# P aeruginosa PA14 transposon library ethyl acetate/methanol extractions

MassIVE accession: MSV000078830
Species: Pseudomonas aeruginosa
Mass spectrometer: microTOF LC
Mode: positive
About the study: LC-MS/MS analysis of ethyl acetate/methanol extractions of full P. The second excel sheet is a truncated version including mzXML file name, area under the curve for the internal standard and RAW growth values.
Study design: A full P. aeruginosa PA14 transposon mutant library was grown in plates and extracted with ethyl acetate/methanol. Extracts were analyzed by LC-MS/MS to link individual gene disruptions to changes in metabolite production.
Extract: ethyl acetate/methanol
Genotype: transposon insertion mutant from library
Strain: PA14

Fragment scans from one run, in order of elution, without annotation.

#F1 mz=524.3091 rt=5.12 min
moz: [85.032,153.129,154.123,159.003,161.019,169.044,171.143,183.002,187.064,195.086,197.068,211.132,216.972,227.097,245.115,269.106,298.916,299.114,305.141,305.275,324.145,335.197,349.157,349.240,357.187,363.267,368.363,371.182,373.187,381.265,382.255,409.189,411.197]
intensity: [95,667,116,108,99,95,125,108,108,129,134,887,164,151,211,125,95,103,103,82,108,95,99,82,999,103,108,86,112,827,138,95,95]

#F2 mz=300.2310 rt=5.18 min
moz: [159.067,160.078,172.077,173.089,174.065,175.065,184.076,185.088,186.087,188.068,202.083,209.129,212.108,214.113,228.125,244.127,256.163,298.221,300.234]
intensity: [282,76,165,32,39,89,228,60,118,30,22,34,28,16,25,20,29,191,999]

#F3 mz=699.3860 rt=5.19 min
moz: [153.135,169.047,181.162,187.051,191.030,207.088,211.127,212.130,239.173,253.071,266.259,311.183,315.106,316.110,329.156,333.109,334.131,349.085,357.186,358.195,381.283,407.277,408.273,409.289,410.329,503.250,504.244,505.245,535.279,537.242,538.233,553.330,554.343,555.349,650.116,699.389]
intensity: [75,82,71,68,77,57,266,71,73,61,59,52,578,203,75,143,61,68,184,55,50,544,173,189,57,328,125,52,61,50,71,253,68,100,84,999]

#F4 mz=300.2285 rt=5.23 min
moz: [75.046,93.066,146.060,159.083,160.070,173.078,184.082,185.100,188.068,201.079,212.071,219.213,221.104,228.164,286.183,298.215,298.332,300.226]
intensity: [89,122,102,59,165,73,89,53,125,82,89,63,86,76,99,168,96,999]

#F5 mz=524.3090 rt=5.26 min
moz: [71.048,73.017,85.026,101.058,112.988,135.116,143.000,149.007,153.130,161.012,167.003,169.047,171.030,171.139,185.012,187.059,204.100,211.132,229.141,245.103,246.114,263.120,288.192,292.112,331.149,332.159,333.159,357.190,358.189,381.262,382.262,391.164,397.217,409.180,415.243,433.245]
intensity: [168,43,45,46,48,48,45,67,228,57,61,121,57,191,53,244,51,551,104,64,56,83,56,65,65,48,45,728,62,999,57,53,48,45,54,80]

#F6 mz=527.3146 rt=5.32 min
moz: [169.043,187.059,197.157,198.080,211.133,212.130,229.142,246.104,258.152,264.774,272.220,273.168,298.993,312.286,328.243,357.189,358.190,369.796,381.262,382.267,383.262,384.176,385.176,391.167,392.833,409.170,427.327,452.214,452.987,510.330,527.316]
intensity: [53,177,51,57,408,89,68,51,80,53,36,63,44,59,38,606,70,57,703,129,78,70,38,59,61,51,40,49,76,47,999]

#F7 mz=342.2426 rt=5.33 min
moz: [67.055,130.073,158.064,159.068,160.079,172.077,173.078,174.056,175.066,183.114,184.074,185.086,186.088,188.064,196.076,197.077,198.093,200.109,202.087,203.099,211.107,212.099,214.090,215.024,228.145,230.120,239.085,240.140,244.138,268.169,296.189,324.237,325.236,340.221,342.242]
intensity: [65,48,46,489,117,290,60,50,127,50,213,204,72,50,55,65,134,115,57,50,48,55,50,60,77,81,46,72,69,79,65,55,91,278,999]

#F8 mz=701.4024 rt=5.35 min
moz: [85.028,153.056,169.041,171.130,212.136,219.014,239.161,259.038,297.144,313.368,315.111,316.105,317.114,333.114,375.245,385.201,387.218,391.166,391.318,402.237,407.289,408.267,409.289,410.298,411.302,472.165,503.244,505.260,527.214,531.275,555.351,556.360,562.138,573.087,597.372,701.413]
intensity: [52,64,78,76,60,51,171,54,56,41,552,181,60,122,49,47,41,45,47,45,51,47,709,231,74,41,192,66,47,66,165,68,47,45,47,999]

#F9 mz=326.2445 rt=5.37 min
moz: [100.022,144.021,159.076,172.073,174.060,179.074,183.063,184.076,186.059,190.031,197.112,198.089,209.120,212.103,227.087,231.119,281.169,324.262]
intensity: [536,333,434,999,304,304,318,637,318,927,289,695,434,579,478,391,318,449]

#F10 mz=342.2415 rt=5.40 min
moz: [86.099,128.985,144.053,158.061,159.071,163.121,172.075,174.060,175.065,185.104,186.093,188.074,189.079,196.040,200.100,202.111,204.091,216.138,228.141,240.131,240.220,242.120,244.135,284.202,298.211,312.230,324.229,340.238]
intensity: [107,140,174,185,724,174,999,152,365,107,135,516,140,174,241,180,157,129,140,157,225,157,449,196,112,174,247,269]

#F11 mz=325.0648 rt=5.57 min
moz: [70.995,101.026,146.028,147.060,159.068,160.071,161.011,165.064,168.083,172.061,184.082,185.083,186.094,189.036,190.031,203.050,219.988,221.038,221.105,224.024,227.127,253.103,271.119,297.892]
intensity: [395,279,372,314,790,290,221,372,314,407,523,999,337,337,418,337,383,441,349,267,372,244,197,500]

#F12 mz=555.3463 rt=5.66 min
moz: [71.054,127.038,163.154,169.051,187.060,200.104,211.132,212.134,239.167,240.160,260.168,263.045,268.156,273.200,280.187,288.192,305.130,336.330,357.186,358.222,381.147,385.219,407.269,409.294,410.294,411.290,412.206,412.309,414.318,439.242,473.316,520.315,535.327,536.328,553.339,555.352]
intensity: [44,43,73,147,70,56,237,121,167,36,36,65,41,51,65,70,41,46,448,43,34,130,63,585,124,53,58,36,58,36,49,49,75,37,106,999]

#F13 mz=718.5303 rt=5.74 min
moz: [85.103,95.087,109.106,125.135,135.131,183.201,229.109,237.216,239.233,248.248,265.251,280.265,282.284,308.289,313.272,339.295,379.153,510.115,575.530,576.503,577.523,578.516,579.527,580.498]
intensity: [92,115,66,69,107,66,58,55,141,81,90,110,257,81,159,78,69,55,55,46,999,179,107,58]

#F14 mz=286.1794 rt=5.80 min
moz: [134.058,146.061,159.060,160.074,161.052,170.064,174.057,175.063,177.044,183.071,186.055,187.059,188.072,189.069,199.086,200.079,201.079,202.085,203.090,214.090,216.095,230.113]
intensity: [42,77,49,52,52,41,85,999,50,49,614,193,128,81,56,81,44,92,44,41,45,44]

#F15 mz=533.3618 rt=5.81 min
moz: [97.073,107.085,111.083,115.076,121.104,135.117,139.111,153.127,154.129,163.150,164.152,171.139,172.145,181.160,182.161,199.170]
intensity: [71,49,47,52,42,209,52,999,64,505,110,301,50,583,55,289]

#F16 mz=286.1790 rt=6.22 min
moz: [132.043,142.071,146.060,147.075,162.054,168.166,174.057,175.068,176.065,181.084,184.075,185.090,186.058,187.055,188.073,189.067,192.080,198.083,199.096,200.072,201.078,202.183,216.109,245.174,286.181]
intensity: [51,49,138,45,113,106,94,305,55,43,130,75,430,64,283,74,43,53,62,77,87,47,51,47,999]

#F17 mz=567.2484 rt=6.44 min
moz: [97.099,111.079,123.110,149.131,165.129,249.253,261.166,265.261,282.174,284.191,294.060,295.065,297.012,298.221,300.073,311.302,313.300,368.363,369.342,399.060,401.048,508.244,565.371]
intensity: [115,85,91,106,65,59,88,59,68,65,999,68,103,74,62,97,80,300,68,62,80,62,56]

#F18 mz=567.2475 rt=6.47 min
moz: [106.071,121.103,135.115,149.139,179.040,205.194,231.207,251.037,265.257,266.066,266.238,267.071,286.182,287.186,289.014,294.061,295.070,296.060,311.295,312.060,312.308,312.838,368.345,369.354,375.245,431.408,509.293,517.700,567.253]
intensity: [76,55,51,76,66,47,78,57,68,121,72,47,74,40,62,999,238,57,78,53,40,51,74,53,47,40,64,76,221]

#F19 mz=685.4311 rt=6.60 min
moz: [276.189,324.191,360.322,375.259,385.239,400.373,434.194,478.265,496.275,682.611,685.434]
intensity: [63,97,71,54,100,77,60,94,57,54,999]

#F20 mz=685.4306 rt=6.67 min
moz: [219.175,240.931,288.181,307.148,329.191,359.825,425.774,497.278,549.495,685.437]
intensity: [48,40,47,53,47,64,47,45,53,999]

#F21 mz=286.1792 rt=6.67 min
moz: [146.057,147.072,158.064,159.070,162.056,172.081,174.060,175.062,177.056,186.055,188.073,189.062,200.072,201.083,202.092,206.850,226.137,268.176]
intensity: [96,164,75,200,75,82,114,999,107,728,371,103,239,75,178,100,86,78]

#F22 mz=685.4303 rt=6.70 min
moz: [220.886,263.138,406.325,497.269,650.426,685.437]
intensity: [41,34,29,30,42,999]

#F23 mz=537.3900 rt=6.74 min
moz: [313.368,333.146,369.190,488.312,535.335,537.395]
intensity: [42,75,25,46,52,999]

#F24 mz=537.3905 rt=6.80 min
moz: [167.068,260.178,369.232,370.225,534.321,537.397]
intensity: [26,48,44,63,27,999]

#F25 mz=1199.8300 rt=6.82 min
moz: [537.395,538.398,539.396,685.436,686.438]
intensity: [999,316,59,120,52]

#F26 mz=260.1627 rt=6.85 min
moz: [129.072,147.074,175.066,177.092,185.086,186.055,188.073,190.080]
intensity: [118,198,999,80,127,261,198,127]

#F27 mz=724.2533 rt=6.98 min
moz: [683.234,684.233,685.231,685.436,686.444]
intensity: [239,61,133,999,401]

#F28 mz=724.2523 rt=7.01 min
moz: [415.109,683.236,684.242,685.230,685.438,686.436]
intensity: [41,234,102,88,999,268]

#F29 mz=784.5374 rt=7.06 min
moz: [107.078,118.092,122.099,123.099,124.090,124.152,206.017,495.250,537.391,552.329,608.375,664.481]
intensity: [75,95,999,198,256,89,119,55,99,106,92,65]

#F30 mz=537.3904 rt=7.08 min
moz: [189.088,277.037,286.173,305.876,335.104,384.414,534.322,537.395]
intensity: [32,37,152,51,40,33,36,999]

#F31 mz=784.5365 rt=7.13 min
moz: [122.098,123.100,124.100,260.168,370.188,439.206,443.916,452.309,495.260,496.214,551.315,607.371,608.390,663.456,758.518]
intensity: [999,190,136,49,44,70,63,61,126,49,51,138,87,82,56]

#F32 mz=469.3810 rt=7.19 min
moz: [377.224,423.331,429.320,466.146,467.331]
intensity: [833,633,633,700,999]

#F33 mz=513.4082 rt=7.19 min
moz: [134.095,260.158,428.963,464.358,510.345,511.354,513.413]
intensity: [103,42,68,44,53,79,999]

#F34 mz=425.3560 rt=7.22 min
moz: [236.176,294.228,401.150,423.313,425.357]
intensity: [43,39,47,150,999]

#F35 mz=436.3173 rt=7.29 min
moz: [268.145,304.162,346.292,365.231,380.246,388.197,413.410,421.288]
intensity: [512,731,536,731,999,658,828,463]

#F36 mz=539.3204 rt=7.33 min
moz: [270.184,310.150,397.343,441.222,442.234,492.306,497.275,498.281,537.404]
intensity: [53,46,53,226,53,44,999,336,42]

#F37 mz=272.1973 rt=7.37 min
moz: [134.057,158.064,159.069,172.075,175.065,184.079,185.088,200.067,270.183,272.200]
intensity: [89,73,171,176,62,235,146,51,273,999]

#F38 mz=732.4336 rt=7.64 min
moz: [135.123,159.076,174.052,184.073,191.136,198.089,199.176,216.137,222.129,240.140,241.258,258.151,259.151,260.168,274.148,276.168,287.186,403.228,426.179,452.200,453.214,459.272,470.202,481.224,494.840,510.272,526.276,527.266,575.516,586.979,643.405,659.445,676.376,677.413,697.226,732.433]
intensity: [78,58,99,81,119,61,91,63,63,149,71,94,68,63,58,76,68,58,263,106,83,210,139,66,71,73,405,200,68,58,61,78,73,89,58,999]

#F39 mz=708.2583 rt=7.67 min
moz: [299.029,301.024,317.040,333.066,383.081,417.110,433.117,435.118,463.081,651.205,653.207,667.236,668.247,669.232,670.241,671.206,685.245,686.237]
intensity: [41,43,67,112,54,81,80,60,46,136,57,999,320,410,110,51,87,50]

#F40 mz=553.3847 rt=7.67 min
moz: [176.973,227.019,233.227,263.189,286.184,298.342,313.183,313.386,314.189,315.173,322.276,440.324,450.750,508.244,532.878,550.626,551.443,551.630]
intensity: [129,75,75,68,201,83,999,57,126,180,111,86,108,111,86,564,83,435]
